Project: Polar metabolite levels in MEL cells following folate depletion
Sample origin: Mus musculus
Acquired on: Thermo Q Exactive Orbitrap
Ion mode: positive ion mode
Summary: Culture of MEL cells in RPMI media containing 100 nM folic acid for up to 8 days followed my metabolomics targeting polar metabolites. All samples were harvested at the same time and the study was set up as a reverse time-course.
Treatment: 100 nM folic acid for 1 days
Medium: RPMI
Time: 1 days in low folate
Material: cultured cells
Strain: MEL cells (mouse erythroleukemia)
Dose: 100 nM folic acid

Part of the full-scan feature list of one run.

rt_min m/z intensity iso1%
8.44 213.016 6.9e5 -
8.44 173.021 6.5e5 -
8.44 285.013 3.9e5 -
8.44 291.021 3.1e5 -
8.44 158.154 2.9e5 -
8.44 98.984 2.7e5 -
8.44 230.042 2.5e5 -
8.44 362.119 2.1e5 -
8.44 351.031 2.1e5 -
8.44 515.090 1.7e5 -
8.44 273.054 1.4e5 -
8.44 537.072 1.4e5 -
8.44 164.995 1.3e5 -
8.44 350.120 1.2e5 -
8.44 167.061 9.5e4 -
8.44 285.199 8.7e4 -
8.44 325.034 8.2e4 -
8.44 374.155 7.4e4 -
8.44 276.051 7.4e4 -
8.44 464.373 7.2e4 -
8.44 419.213 7.1e4 -
8.44 596.075 6.1e4 -
8.44 480.127 6.1e4 -
8.44 335.157 5.7e4 -
8.44 258.072 5.6e4 -
8.46 345.187 2.1e5 -
8.48 339.264 2.4e5 21
8.48 90.055 1.4e5 -
8.52 284.196 5.9e5 -
8.52 260.160 2.5e5 12
8.52 352.117 8.1e4 -
8.52 160.181 7.5e4 -
8.55 163.053 4.8e5 -
8.55 222.997 2.7e5 -
8.55 298.096 1.5e5 -
8.55 372.237 1.3e5 -
8.55 267.072 9.5e4 -
8.55 375.187 8.7e4 -
8.55 252.118 7.3e4 -
8.55 195.088 7.1e4 -
